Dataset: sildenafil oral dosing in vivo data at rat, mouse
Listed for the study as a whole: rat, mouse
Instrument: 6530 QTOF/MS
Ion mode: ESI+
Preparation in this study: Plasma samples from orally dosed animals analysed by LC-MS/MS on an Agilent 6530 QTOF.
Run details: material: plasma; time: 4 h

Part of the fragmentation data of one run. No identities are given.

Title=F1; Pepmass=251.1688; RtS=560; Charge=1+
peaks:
{210.0767, 22},{190.0806, 24},{178.0586, 19},
{162.9209, 22},{162.1170, 19},{159.0768, 58},
{156.0917, 42},{154.0828, 26},{152.8942, 44},
{146.0923, 66},{146.0176, 36},{142.0722, 81},
{134.8971, 45},{131.9552, 38},{131.0840, 74},
{129.0730, 74},{128.0677, 18},{123.0741, 38},
{122.1000, 100},{119.0922, 56},{118.9121, 40},
{117.9890, 38},{117.0701, 20},{116.9950, 47},
{116.0635, 47},{115.0604, 67},{114.9570, 43},
{113.9717, 18},{109.0610, 56},{105.0785, 22},
{104.0573, 43},{102.9376, 26},{102.0874, 29},
{102.0596, 60},{101.9470, 37},{100.9330, 25}
END

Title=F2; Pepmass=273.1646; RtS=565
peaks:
{237.9928, 16},{181.0923, 16},{180.9536, 14},
{177.8731, 15},{175.0990, 11},{172.9532, 100},
{157.1009, 17},{149.0987, 16},{147.1080, 21},
{147.0775, 35},{145.1722, 18},{144.9626, 43},
{144.0790, 11},{142.0829, 23},{140.9993, 17},
{140.9500, 36},{139.1102, 13},{138.9767, 13},
{136.9793, 14},{134.8909, 38},{132.9468, 10},
{131.0128, 11},{125.0529, 29},{123.0783, 38},
{121.1005, 12},{120.9492, 44},{120.8844, 12},
{118.9409, 19},{118.9134, 15},{114.9741, 18},
{113.0542, 21},{112.9685, 22},{109.0675, 14},
{105.0802, 10},{104.9602, 10},{100.9585, 10}
END

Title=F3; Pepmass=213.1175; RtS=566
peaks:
{200.1465, 25},{185.1105, 20},{176.0065, 16},
{172.0850, 17},{172.0423, 22},{168.0308, 85},
{167.0456, 42},{156.0838, 34},{156.0099, 17},
{146.8837, 30},{144.9669, 16},{144.8937, 53},
{140.0399, 14},{139.8885, 47},{138.9517, 19},
{138.9119, 21},{138.8783, 16},{132.9859, 34},
{132.0499, 49},{131.9772, 35},{131.9247, 86},
{128.0556, 94},{126.0470, 39},{122.1441, 14},
{120.9459, 20},{119.0839, 25},{116.9955, 25},
{116.0562, 53},{115.0936, 16},{115.0501, 47},
{113.9621, 65},{110.0546, 37},{109.1121, 23},
{109.0694, 57},{105.8501, 15},{105.0673, 100}
END

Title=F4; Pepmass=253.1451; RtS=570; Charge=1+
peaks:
{190.9859, 13},{181.0617, 18},{166.0631, 18},
{159.0855, 14},{147.1134, 30},{144.0875, 14},
{143.0792, 22},{142.0421, 41},{141.0489, 17},
{140.9462, 41},{137.0910, 61},{133.0968, 25},
{131.0837, 50},{130.9379, 22},{130.0685, 20},
{129.0744, 46},{121.1313, 16},{121.0942, 16},
{119.0130, 49},{117.9979, 13},{116.9905, 37},
{116.9217, 21},{112.0740, 15},{111.0798, 75},
{109.0984, 41},{109.0645, 29},{109.0343, 15},
{107.0430, 15},{106.9787, 25},{106.0762, 25},
{105.1159, 19},{105.0721, 100},{104.9545, 19},
{104.0598, 20},{102.8929, 15},{100.9340, 29}
END

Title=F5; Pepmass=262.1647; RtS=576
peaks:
{244.1137, 28},{207.0592, 28},{180.0655, 60},
{168.1403, 33},{164.0479, 31},{163.0908, 45},
{162.2057, 20},{162.0997, 35},{153.0411, 39},
{145.0615, 33},{141.0680, 36},{137.9624, 21},
{136.0623, 36},{134.1234, 41},{133.0923, 42},
{131.0833, 26},{130.0670, 60},{128.0320, 22},
{123.1014, 34},{123.0792, 42},{122.9454, 45},
{122.1227, 31},{121.8337, 25},{121.0942, 76},
{121.0640, 47},{118.9184, 50},{118.0415, 28},
{116.0606, 42},{111.0455, 100},{109.0297, 30},
{107.8766, 20},{107.0810, 80},{106.9987, 26},
{105.0717, 79},{101.9467, 26},{100.9216, 30}
END

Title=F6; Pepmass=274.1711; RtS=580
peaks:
{229.1305, 11},{207.1118, 26},{182.9621, 12},
{174.9875, 27},{174.9484, 100},{172.9530, 28},
{171.0568, 13},{158.1020, 13},{148.9113, 15},
{147.0432, 11},{146.0633, 13},{144.9905, 13},
{144.9561, 55},{140.9479, 16},{133.0999, 33},
{131.0938, 13},{131.0153, 14},{124.0825, 11},
{123.1185, 43},{123.0802, 67},{122.9631, 17},
{121.0716, 13},{119.0840, 16},{117.0635, 17},
{114.0577, 13},{113.0585, 28},{111.0786, 18},
{111.0460, 16},{110.0885, 19},{110.0671, 21},
{109.0648, 24},{107.0820, 21},{107.0525, 25},
{106.9442, 18},{105.0649, 25},{100.9298, 21}
END

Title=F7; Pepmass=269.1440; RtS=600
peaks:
{185.0639, 36},{153.0754, 19},{153.0533, 38},
{152.9263, 28},{152.9008, 56},{145.0953, 47},
{143.0767, 21},{140.9525, 32},{139.0511, 35},
{138.9654, 23},{137.0529, 29},{134.8893, 71},
{133.9863, 29},{132.9719, 19},{130.0688, 29},
{129.0664, 29},{128.0611, 32},{123.1523, 19},
{123.0831, 76},{122.0704, 50},{121.1051, 72},
{120.9842, 20},{120.9492, 34},{119.0819, 34},
{118.9842, 26},{116.9968, 31},{116.9451, 21},
{115.9649, 25},{115.0718, 22},{111.0441, 64},
{109.0599, 74},{105.0698, 100},{105.0312, 28},
{104.9526, 24},{103.0611, 24},{100.9290, 81}
END

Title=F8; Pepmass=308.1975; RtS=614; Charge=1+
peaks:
{308.1972, 12},{266.1319, 10},{203.0649, 7},
{196.2016, 8},{196.1294, 100},{192.1081, 11},
{191.0439, 9},{178.0557, 11},{177.0929, 14},
{164.9057, 7},{164.8653, 9},{164.1000, 7},
{162.1092, 7},{162.0876, 9},{160.9220, 29},
{153.9806, 11},{148.9075, 8},{146.0431, 14},
{140.9912, 7},{133.0299, 7},{128.9435, 10},
{125.0860, 9},{124.0826, 19},{123.0787, 47},
{123.0550, 24},{122.1033, 7},{118.0612, 10},
{115.9598, 9},{114.9516, 28},{112.9628, 7},
{109.1003, 8},{108.9649, 14},{107.9248, 10},
{107.0771, 22},{105.9624, 14},{101.0591, 14}
END

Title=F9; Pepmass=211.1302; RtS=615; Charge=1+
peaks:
{208.8843, 12},{208.8194, 30},{184.1108, 15},
{182.0935, 24},{166.0633, 13},{161.1077, 12},
{158.1113, 14},{155.0506, 16},{148.1102, 29},
{145.0701, 30},{143.0692, 64},{140.0493, 56},
{137.0945, 16},{137.0512, 51},{135.9153, 42},
{131.9801, 13},{131.9304, 100},{123.0819, 36},
{122.9448, 13},{120.9920, 14},{120.9512, 31},
{118.0719, 12},{115.0580, 50},{114.9422, 89},
{111.0818, 14},{110.0835, 12},{109.0904, 21},
{109.0613, 36},{108.1086, 12},{108.0826, 51},
{105.0655, 24},{105.0385, 11},{104.9985, 21},
{104.0522, 32},{103.9481, 20},{102.0373, 33}
END

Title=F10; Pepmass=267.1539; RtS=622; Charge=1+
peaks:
{216.0752, 23},{212.0750, 20},{184.9187, 25},
{184.0492, 21},{171.1150, 21},{169.0748, 75},
{163.9374, 21},{163.1061, 39},{156.0778, 44},
{152.0631, 36},{151.0444, 43},{149.1188, 22},
{146.8605, 22},{145.0935, 39},{145.0710, 35},
{136.1061, 21},{136.0511, 62},{134.8869, 100},
{131.0758, 27},{123.0845, 75},{122.9664, 36},
{122.1048, 39},{120.9588, 69},{119.0718, 34},
{119.0411, 21},{118.9714, 56},{118.9124, 54},
{113.0512, 65},{111.0404, 75},{110.9502, 49},
{109.0591, 31},{108.9784, 27},{107.0777, 49},
{105.0673, 57},{103.0660, 22},{100.9237, 22}
END

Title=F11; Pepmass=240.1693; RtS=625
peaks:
{193.0683, 17},{178.8683, 40},{176.9700, 24},
{169.0741, 29},{167.0271, 21},{166.9096, 79},
{155.1120, 72},{145.0941, 18},{141.0503, 33},
{140.8828, 25},{140.0853, 29},{137.0837, 22},
{134.1024, 66},{130.9244, 34},{130.0694, 28},
{128.0592, 34},{126.9373, 27},{123.0799, 33},
{121.9674, 17},{121.0388, 20},{120.9528, 19},
{120.9138, 32},{117.8776, 21},{117.0668, 60},
{116.9929, 36},{114.0213, 19},{112.9583, 29},
{110.1241, 31},{110.0935, 100},{107.0839, 43},
{106.0720, 23},{105.1084, 30},{105.0717, 66},
{101.0254, 27},{100.9492, 37},{100.9301, 55}
END

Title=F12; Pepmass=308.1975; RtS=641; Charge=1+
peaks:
{254.9014, 24},{225.0715, 12},{200.0883, 14},
{198.9277, 16},{198.1425, 24},{196.1367, 100},
{187.0425, 26},{182.9910, 15},{175.1057, 11},
{174.0889, 22},{172.1078, 21},{169.1327, 12},
{158.9556, 17},{158.9220, 29},{153.0166, 32},
{152.9049, 16},{145.0972, 24},{143.1394, 14},
{143.0815, 50},{139.0843, 22},{135.0731, 15},
{133.0981, 12},{129.0117, 40},{123.0772, 45},
{123.0563, 59},{122.0910, 22},{121.8705, 20},
{119.0879, 32},{118.9144, 26},{116.9665, 17},
{111.0161, 22},{109.0334, 21},{108.0417, 16},
{107.0912, 17},{102.9779, 12},{101.0125, 52}
END

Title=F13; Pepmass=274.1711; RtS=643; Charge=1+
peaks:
{192.9247, 26},{175.9152, 34},{175.1049, 37},
{174.9516, 100},{172.9503, 97},{168.0462, 48},
{159.0740, 21},{157.0997, 22},{146.9542, 72},
{144.9564, 74},{144.9198, 38},{142.0816, 23},
{140.9544, 50},{140.9089, 22},{138.0600, 29},
{135.0787, 48},{134.9165, 26},{134.8963, 32},
{134.0646, 20},{133.1050, 50},{131.1112, 31},
{131.0872, 40},{131.0117, 78},{130.9215, 56},
{130.1584, 40},{128.0887, 23},{128.0727, 27},
{125.0514, 56},{122.9432, 21},{114.9473, 35},
{111.0767, 24},{111.0417, 23},{107.0836, 36},
{105.0661, 47},{101.0439, 25},{100.9382, 50}
END

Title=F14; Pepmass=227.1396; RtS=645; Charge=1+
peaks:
{186.1110, 35},{167.0718, 38},{158.0703, 29},
{157.0702, 27},{157.0273, 33},{152.9041, 22},
{146.0722, 31},{145.0643, 53},{144.0390, 37},
{134.8890, 35},{129.0735, 36},{128.0538, 29},
{127.0498, 39},{126.9302, 23},{124.0848, 27},
{123.0773, 41},{122.9359, 48},{122.0781, 36},
{120.9540, 28},{119.0759, 56},{117.0626, 26},
{114.9888, 59},{110.8963, 22},{110.0695, 53},
{109.0978, 34},{109.0613, 46},{107.0843, 52},
{107.0491, 100},{106.9473, 22},{105.0738, 24},
{103.0532, 60},{102.9688, 30},{102.0264, 24},
{101.9540, 24},{100.9518, 64},{100.9316, 74}
END

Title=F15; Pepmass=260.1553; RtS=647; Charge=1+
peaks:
{215.0702, 18},{199.1343, 14},{176.9402, 29},
{170.0878, 15},{160.9118, 37},{159.1038, 21},
{158.0955, 18},{146.9534, 27},{142.0846, 23},
{140.9530, 78},{140.9157, 14},{130.9272, 35},
{128.0762, 29},{123.0782, 39},{122.9483, 18},
{122.0727, 38},{121.1006, 100},{121.0637, 54},
{120.9464, 14},{119.0846, 88},{116.9799, 37},
{115.0768, 35},{114.9553, 20},{114.9291, 17},
{113.0493, 35},{112.9606, 21},{110.0638, 32},
{109.1004, 58},{109.0648, 92},{108.9918, 13},
{106.0674, 37},{105.0676, 94},{103.0588, 47},
{101.0155, 20},{100.9646, 42},{100.9333, 26}
END

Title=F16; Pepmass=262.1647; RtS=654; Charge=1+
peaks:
{227.1031, 33},{209.0452, 51},{192.8949, 43},
{177.0625, 36},{159.0501, 29},{158.0880, 45},
{148.0815, 33},{146.9262, 29},{146.0702, 42},
{142.0812, 39},{139.9244, 34},{137.9210, 30},
{136.0703, 31},{135.9187, 31},{134.0850, 36},
{134.0444, 27},{132.8997, 29},{130.9152, 52},
{128.0619, 91},{124.1220, 37},{123.0552, 29},
{121.0991, 70},{120.9468, 32},{119.0493, 33},
{117.0598, 42},{113.9707, 34},{112.9720, 36},
{112.9523, 42},{111.0715, 28},{110.0704, 34},
{109.0969, 100},{109.0696, 80},{107.0837, 100},
{103.0054, 41},{102.9380, 29},{102.0282, 46}
END

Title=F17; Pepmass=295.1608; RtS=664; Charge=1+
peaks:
{202.9048, 44},{196.0642, 45},{186.0902, 35},
{184.1053, 62},{178.9950, 40},{178.0164, 27},
{176.1393, 53},{173.1091, 77},{166.0607, 54},
{154.1220, 38},{151.0615, 36},{145.1032, 52},
{142.0828, 39},{141.9040, 29},{136.8775, 38},
{135.0748, 65},{134.9086, 29},{134.8823, 91},
{133.0636, 31},{132.9370, 49},{131.0887, 27},
{128.8722, 71},{128.0549, 56},{123.0808, 28},
{122.0682, 36},{120.9514, 60},{118.9494, 34},
{118.9213, 92},{111.0395, 68},{110.0590, 50},
{109.0956, 47},{109.0713, 33},{107.0792, 88},
{105.0732, 100},{103.0519, 34},{101.0264, 29}
END

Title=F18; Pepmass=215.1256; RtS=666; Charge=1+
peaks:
{188.0702, 19},{174.0973, 43},{160.0519, 36},
{158.0938, 24},{156.0730, 33},{149.0652, 19},
{149.0281, 43},{147.0868, 43},{146.9158, 51},
{146.0938, 73},{142.0777, 22},{137.9274, 25},
{136.0726, 21},{133.9220, 33},{133.1349, 16},
{133.1004, 54},{128.9391, 33},{124.0874, 37},
{123.0760, 47},{122.9920, 18},{119.0875, 30},
{119.0215, 25},{118.9883, 71},{118.9175, 100},
{118.1000, 24},{118.0675, 37},{117.0730, 80},
{116.9927, 19},{116.0507, 29},{113.9716, 44},
{111.0787, 23},{109.0690, 18},{107.0683, 44},
{105.9447, 22},{105.0676, 28},{100.9258, 49}
END

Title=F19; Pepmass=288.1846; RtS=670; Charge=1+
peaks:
{245.1168, 23},{241.0993, 19},{195.0607, 19},
{172.9716, 15},{172.9270, 29},{161.1212, 13},
{161.0953, 32},{152.9039, 15},{147.0208, 18},
{146.9662, 29},{139.0369, 30},{136.9449, 18},
{136.9226, 30},{131.9509, 21},{131.0793, 19},
{130.0795, 20},{128.8654, 15},{127.0381, 22},
{125.1133, 31},{123.0743, 56},{122.9360, 15},
{121.1352, 25},{121.0975, 48},{119.0919, 15},
{116.9218, 15},{113.0650, 20},{112.8941, 21},
{112.0776, 35},{111.0779, 18},{109.1039, 17},
{108.0878, 14},{107.0822, 100},{105.0687, 21},
{103.0587, 17},{103.0023, 21},{100.9266, 28}
END

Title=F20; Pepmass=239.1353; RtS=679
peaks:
{195.1565, 66},{181.0528, 25},{177.0670, 30},
{166.0661, 66},{165.0959, 24},{164.0407, 64},
{156.1159, 23},{155.1184, 68},{152.8960, 31},
{150.9722, 46},{140.0493, 36},{135.0660, 34},
{134.9655, 36},{133.9196, 27},{133.0953, 27},
{130.0720, 30},{125.0713, 29},{123.0818, 32},
{123.0481, 28},{121.0837, 43},{121.0598, 66},
{120.9493, 23},{119.0875, 33},{116.9989, 38},
{113.0455, 58},{111.0909, 27},{110.9516, 56},
{110.0923, 100},{109.0637, 40},{108.0847, 53},
{107.0874, 25},{104.0679, 35},{103.9510, 23},
{101.9554, 21},{100.9332, 27},{100.0125, 26}
END

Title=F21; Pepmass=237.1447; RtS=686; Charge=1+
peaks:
{195.1527, 8},{168.0824, 16},{166.0607, 11},
{162.0176, 7},{151.0356, 16},{147.0443, 14},
{144.0794, 7},{142.8942, 13},{140.0487, 10},
{138.9913, 7},{136.0897, 23},{135.1070, 10},
{134.8850, 7},{133.1119, 7},{133.0719, 14},
{131.0605, 17},{129.9429, 6},{128.0570, 33},
{124.1487, 6},{121.0561, 8},{118.9721, 6},
{117.0663, 31},{116.9887, 9},{112.9695, 13},
{111.0428, 12},{110.0952, 17},{109.0987, 9},
{108.0832, 11},{107.9257, 9},{107.0848, 21},
{106.9890, 17},{105.9582, 7},{105.0680, 100},
{104.0576, 12},{103.9513, 6},{102.0309, 8}
END

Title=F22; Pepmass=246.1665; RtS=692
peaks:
{186.1162, 31},{184.0804, 26},{177.0713, 28},
{175.0585, 25},{171.1084, 21},{159.1147, 27},
{147.0831, 32},{145.0944, 24},{143.0246, 25},
{139.8624, 31},{135.0844, 22},{134.8915, 42},
{134.0928, 40},{132.0729, 35},{131.0774, 30},
{130.9859, 23},{130.0762, 54},{125.0486, 20},
{123.0810, 44},{123.0520, 22},{122.0703, 40},
{121.1069, 35},{120.0876, 19},{119.0909, 100},
{117.0561, 19},{109.1051, 38},{109.0591, 53},
{108.0826, 36},{107.1020, 25},{107.0835, 55},
{106.0690, 61},{105.0664, 71},{105.0129, 20},
{102.9914, 20},{100.9556, 27},{100.9295, 99}
END

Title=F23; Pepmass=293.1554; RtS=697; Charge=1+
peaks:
{233.0644, 19},{208.9425, 38},{200.9401, 31},
{200.9093, 61},{200.8665, 26},{191.1120, 26},
{165.0678, 21},{160.9086, 23},{160.0747, 18},
{152.9191, 22},{152.8952, 32},{148.9116, 35},
{143.0802, 50},{138.9826, 23},{136.9295, 100},
{135.0225, 35},{133.0967, 57},{129.9031, 21},
{128.9434, 18},{128.8986, 18},{126.0278, 25},
{123.0769, 24},{123.0533, 33},{122.0674, 23},
{119.9327, 19},{119.0845, 45},{118.9268, 27},
{116.0587, 30},{114.9495, 19},{111.0466, 26},
{110.9917, 29},{107.0492, 20},{105.0669, 57},
{103.9350, 27},{100.9664, 35},{100.9294, 22}
END

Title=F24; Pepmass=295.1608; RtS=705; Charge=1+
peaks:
{251.7522, 19},{235.1126, 34},{187.0613, 16},
{180.0688, 18},{175.1029, 22},{173.0905, 26},
{162.8335, 38},{159.9186, 19},{155.0837, 17},
{152.9836, 26},{152.9025, 41},{150.9417, 26},
{149.1003, 24},{147.0973, 21},{146.9377, 23},
{144.9332, 25},{140.9210, 17},{137.0470, 21},
{136.9282, 100},{136.0913, 36},{135.1096, 24},
{134.9306, 49},{134.8925, 70},{128.9358, 47},
{128.0435, 22},{125.0879, 18},{123.0796, 50},
{119.0399, 28},{118.9187, 44},{115.0540, 47},
{113.9502, 19},{111.0750, 52},{111.0383, 17},
{109.0715, 26},{107.0909, 26},{107.0559, 21}
END

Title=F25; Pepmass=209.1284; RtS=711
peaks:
{170.0718, 10},{170.0248, 28},{169.1169, 11},
{169.0841, 36},{168.9888, 16},{160.1064, 12},
{160.0806, 17},{159.0715, 14},{152.0426, 38},
{150.1079, 16},{139.0296, 14},{138.0749, 25},
{134.8943, 12},{133.0780, 27},{132.0962, 46},
{129.0651, 19},{125.0547, 14},{123.0879, 14},
{122.0902, 26},{121.0832, 33},{120.9807, 18},
{120.9449, 57},{118.9203, 43},{117.1078, 19},
{117.0618, 40},{116.0532, 16},{111.0440, 91},
{109.9385, 35},{109.0616, 26},{107.0799, 68},
{107.0310, 21},{106.0688, 45},{105.0702, 75},
{102.9987, 100},{102.9357, 11},{102.0370, 48}
END

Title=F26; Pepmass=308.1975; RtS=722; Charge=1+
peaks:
{233.1417, 23},{217.1104, 27},{204.9416, 16},
{203.1118, 29},{196.1253, 100},{182.0802, 15},
{178.9721, 18},{175.1044, 52},{173.8852, 45},
{171.9474, 27},{168.0623, 13},{157.1031, 21},
{157.0541, 17},{157.0033, 20},{149.0985, 32},
{149.0538, 20},{145.0861, 12},{145.0536, 20},
{144.9264, 22},{143.0791, 13},{142.9412, 26},
{136.0824, 15},{130.9255, 13},{129.9059, 12},
{129.8805, 22},{128.9450, 14},{124.0840, 45},
{123.0770, 57},{121.0564, 40},{111.0864, 50},
{111.0480, 12},{111.0269, 21},{108.0577, 20},
{105.0665, 20},{102.1302, 53},{101.0633, 18}
END

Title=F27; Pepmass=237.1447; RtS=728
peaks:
{233.0166, 26},{174.9844, 22},{173.1059, 20},
{167.0853, 36},{166.1010, 34},{158.0758, 35},
{158.0540, 40},{151.1030, 42},{149.1045, 39},
{145.0547, 100},{140.0484, 21},{139.0486, 35},
{136.1176, 33},{135.1051, 22},{133.0982, 32},
{131.0728, 51},{131.0401, 23},{125.8778, 29},
{123.0841, 37},{122.0901, 42},{121.0513, 28},
{120.9521, 24},{119.0839, 53},{118.9726, 45},
{117.9863, 21},{116.9786, 29},{115.0463, 25},
{114.9404, 48},{111.0902, 47},{109.9829, 47},
{109.0988, 40},{107.9006, 21},{107.0790, 31},
{106.0775, 23},{105.0713, 73},{102.0260, 31}
END

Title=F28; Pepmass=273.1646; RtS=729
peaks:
{206.0681, 14},{202.2411, 15},{186.8692, 13},
{173.9620, 24},{172.9541, 100},{162.9492, 16},
{154.1070, 19},{152.9813, 21},{148.9002, 23},
{147.1280, 18},{147.0646, 31},{144.9585, 47},
{144.9154, 22},{138.9160, 29},{135.1138, 17},
{133.9837, 19},{132.8927, 20},{128.9371, 26},
{123.1132, 25},{123.0795, 40},{120.9545, 41},
{120.0858, 34},{118.9359, 20},{116.9664, 17},
{114.9462, 36},{113.9700, 21},{113.0503, 37},
{112.8981, 23},{111.0457, 18},{110.9528, 18},
{110.0993, 20},{109.0937, 22},{109.0620, 33},
{107.0780, 24},{101.0626, 25},{100.9345, 23}
END

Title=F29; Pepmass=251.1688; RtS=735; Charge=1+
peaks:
{235.0895, 21},{175.9137, 16},{157.0800, 22},
{156.0428, 24},{149.9063, 34},{145.1324, 15},
{145.0912, 34},{143.0762, 46},{136.9238, 29},
{135.0846, 50},{134.8812, 16},{133.0944, 42},
{132.0000, 26},{129.0731, 69},{126.9964, 16},
{124.0915, 19},{123.0838, 44},{122.0956, 28},
{122.0388, 23},{120.9505, 19},{120.0583, 47},
{119.0822, 35},{118.0590, 39},{117.1023, 18},
{117.0610, 49},{116.9973, 40},{116.9362, 23},
{115.0281, 27},{114.9958, 53},{109.8982, 28},
{107.0836, 66},{105.1001, 30},{105.0668, 100},
{105.0043, 45},{103.0468, 50},{102.9944, 28}
END

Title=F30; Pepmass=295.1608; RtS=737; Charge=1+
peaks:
{224.0924, 32},{223.9653, 33},{214.8140, 55},
{199.1075, 35},{188.8889, 56},{181.0403, 97},
{172.8713, 48},{168.9511, 36},{166.0048, 69},
{162.0793, 41},{161.0162, 45},{160.0925, 36},
{160.0711, 46},{157.0988, 30},{155.0826, 35},
{152.9365, 44},{152.9089, 100},{151.8593, 47},
{148.8996, 32},{145.0980, 33},{137.1008, 67},
{135.9550, 68},{134.9119, 58},{130.9849, 39},
{124.0754, 57},{123.0827, 44},{119.0790, 68},
{118.9167, 42},{115.0554, 34},{114.9415, 35},
{112.9509, 36},{111.0805, 57},{109.0644, 70},
{108.0441, 32},{103.0563, 75},{102.9625, 97}
END

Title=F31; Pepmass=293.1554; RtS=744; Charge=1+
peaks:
{276.1727, 28},{258.1555, 35},{221.0655, 65},
{216.1504, 40},{193.8592, 48},{186.1057, 55},
{184.0931, 45},{182.0950, 33},{182.0556, 76},
{178.0616, 74},{170.9331, 44},{164.0669, 54},
{161.0210, 46},{160.8447, 31},{160.0730, 34},
{157.0803, 23},{151.1561, 23},{151.1157, 79},
{148.1302, 35},{138.0898, 42},{137.0925, 100},
{135.0414, 54},{133.8905, 26},{128.0546, 55},
{124.0748, 27},{123.0851, 44},{122.0889, 32},
{120.0787, 28},{114.9541, 33},{112.1061, 40},
{111.0742, 27},{109.0559, 35},{107.0789, 30},
{103.0498, 28},{103.0062, 42},{102.0423, 28}
END

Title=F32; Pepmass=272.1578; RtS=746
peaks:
{203.1012, 27},{173.9545, 33},{172.9537, 92},
{156.0831, 25},{153.8994, 35},{153.0409, 28},
{151.1169, 50},{151.0750, 59},{149.1027, 31},
{144.9568, 39},{140.9516, 59},{140.0615, 38},
{138.9696, 76},{137.0614, 43},{136.8726, 100},
{134.8961, 62},{132.0490, 26},{131.0131, 65},
{123.1091, 45},{123.0829, 68},{122.9684, 59},
{121.0653, 44},{119.0837, 77},{115.9443, 28},
{114.9558, 65},{113.0194, 38},{112.1070, 28},
{112.0804, 58},{111.0811, 79},{111.0454, 63},
{110.9698, 31},{109.0961, 32},{109.0617, 44},
{107.0826, 77},{105.0657, 33},{104.9600, 33}
END

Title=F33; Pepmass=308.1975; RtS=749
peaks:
{234.1457, 7},{217.0949, 13},{204.9059, 9},
{197.9987, 10},{196.1305, 100},{164.0694, 25},
{163.0081, 11},{159.1379, 7},{159.0997, 8},
{145.0950, 12},{145.0745, 18},{140.9478, 11},
{139.0896, 23},{138.8892, 7},{138.0968, 17},
{138.0005, 14},{136.9245, 11},{134.0952, 24},
{131.0812, 11},{130.9315, 8},{129.0410, 7},
{129.0158, 10},{125.9595, 11},{125.0989, 7},
{124.0553, 11},{123.1212, 18},{122.0583, 7},
{121.0985, 7},{118.8631, 11},{116.9171, 11},
{113.1149, 7},{113.0911, 8},{112.9618, 10},
{111.0762, 22},{109.1057, 7},{106.0695, 21}
END

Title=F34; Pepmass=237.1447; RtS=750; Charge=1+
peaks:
{224.1237, 20},{199.1283, 19},{193.0717, 28},
{188.0665, 21},{164.0501, 39},{160.9999, 16},
{158.9794, 16},{151.8858, 16},{151.8616, 24},
{151.0696, 17},{146.0734, 30},{142.0628, 23},
{140.0411, 19},{139.0487, 18},{133.9010, 40},
{133.0078, 15},{132.9611, 30},{130.9988, 18},
{129.0634, 20},{128.0708, 17},{123.0770, 64},
{123.0403, 16},{122.0678, 20},{121.0684, 93},
{120.9566, 16},{119.0834, 34},{119.0031, 31},
{117.0680, 15},{117.0063, 21},{115.0504, 32},
{114.9526, 24},{114.9173, 19},{109.0673, 38},
{107.0448, 18},{105.0665, 100},{102.9950, 26}
END

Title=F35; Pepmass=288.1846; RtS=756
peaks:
{195.0134, 22},{192.9032, 34},{191.0608, 23},
{183.8235, 24},{174.1058, 24},{173.9482, 31},
{171.0167, 44},{167.0615, 20},{165.0566, 36},
{164.8969, 20},{162.9236, 21},{157.0938, 44},
{154.0755, 20},{140.8976, 21},{136.0857, 47},
{134.0998, 32},{132.0758, 28},{131.0826, 100},
{130.9220, 22},{129.0350, 22},{128.8675, 36},
{123.1184, 21},{123.0758, 60},{122.9680, 22},
{122.1039, 20},{121.0950, 57},{119.0889, 35},
{113.0526, 47},{112.0411, 29},{111.0709, 28},
{111.0473, 28},{109.0947, 30},{109.0693, 62},
{108.0501, 32},{107.0803, 23},{100.9309, 41}
END

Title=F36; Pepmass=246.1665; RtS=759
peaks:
{219.0686, 12},{204.0816, 12},{188.1251, 16},
{171.0210, 17},{166.0558, 16},{165.1108, 13},
{152.0382, 15},{151.1211, 14},{147.0721, 13},
{147.0371, 19},{144.9142, 52},{144.0641, 20},
{142.0278, 19},{140.0720, 13},{139.8600, 18},
{137.0519, 14},{136.0914, 14},{135.0790, 48},
{133.1004, 18},{132.0676, 56},{119.0819, 100},
{118.9445, 20},{117.0747, 18},{116.9772, 15},
{116.0540, 27},{114.9784, 13},{113.9743, 19},
{111.0804, 14},{111.0402, 27},{110.0731, 21},
{109.1015, 23},{109.0575, 23},{108.0824, 15},
{107.0802, 52},{105.0673, 63},{100.9312, 59}
END

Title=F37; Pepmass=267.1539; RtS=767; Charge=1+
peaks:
{220.8319, 29},{192.1380, 35},{176.9349, 26},
{172.9338, 20},{161.9969, 36},{158.0481, 74},
{152.9051, 69},{148.0246, 20},{137.9707, 59},
{136.9252, 61},{135.0776, 35},{135.0135, 39},
{134.0742, 47},{132.0521, 37},{130.0799, 41},
{128.0628, 40},{125.0339, 22},{123.0744, 28},
{122.9582, 38},{122.0602, 23},{121.0628, 32},
{120.9225, 23},{119.9736, 25},{119.8800, 27},
{119.0848, 21},{119.0123, 75},{118.9248, 69},
{116.9950, 100},{111.0361, 26},{109.0691, 49},
{107.0850, 85},{107.0433, 63},{105.0667, 62},
{101.9899, 20},{101.9645, 32},{101.9489, 57}
END

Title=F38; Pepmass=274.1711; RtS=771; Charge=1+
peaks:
{183.0664, 18},{178.1288, 26},{174.9520, 34},
{173.9523, 25},{172.9568, 100},{151.1157, 21},
{151.0118, 17},{146.9618, 23},{146.1061, 17},
{144.9504, 34},{141.9601, 16},{135.0611, 25},
{133.0998, 46},{131.0819, 42},{125.0141, 17},
{123.0806, 15},{122.9710, 27},{119.0883, 50},
{118.9178, 17},{117.0638, 28},{115.0611, 24},
{114.9446, 16},{113.9698, 26},{112.9698, 26},
{111.0800, 22},{111.0460, 16},{109.1113, 19},
{109.0747, 35},{108.9797, 21},{107.9002, 18},
{107.0837, 20},{107.0610, 28},{105.0663, 42},
{104.0548, 18},{102.9863, 35},{100.9378, 33}
END

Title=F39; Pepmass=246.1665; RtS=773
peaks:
{218.0851, 20},{181.7950, 19},{173.0778, 13},
{172.1068, 27},{152.8968, 27},{151.1118, 13},
{147.1141, 53},{146.0576, 17},{145.0828, 37},
{142.0730, 18},{140.9627, 15},{137.0637, 41},
{135.0820, 27},{134.9474, 38},{134.0205, 34},
{132.8604, 18},{130.9008, 16},{128.8703, 27},
{127.9440, 26},{127.9253, 31},{124.1216, 16},
{123.1132, 29},{123.0818, 34},{120.0805, 17},
{119.0840, 51},{117.0582, 17},{114.9626, 32},
{111.0391, 18},{109.9011, 34},{109.0582, 38},
{108.0957, 24},{108.0553, 38},{107.0959, 31},
{106.0612, 24},{103.0570, 35},{100.9306, 100}
END

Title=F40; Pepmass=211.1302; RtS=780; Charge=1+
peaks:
{197.1059, 21},{182.0871, 26},{170.1002, 22},
{170.0682, 26},{166.0610, 15},{162.9938, 15},
{159.0408, 27},{156.0723, 16},{153.0664, 22},
{150.0944, 14},{145.0796, 19},{140.9169, 16},
{134.1062, 20},{131.9463, 20},{131.9248, 42},
{128.0538, 16},{127.0526, 15},{123.8837, 20},
{122.0056, 15},{121.0975, 14},{121.0682, 24},
{121.0343, 20},{120.9558, 22},{119.0796, 35},
{118.9372, 21},{115.0499, 39},{109.8980, 16},
{109.0645, 20},{108.0830, 23},{108.0551, 19},
{106.0250, 17},{105.0685, 100},{104.9612, 18},
{104.0488, 24},{103.0471, 19},{101.9356, 25}
END
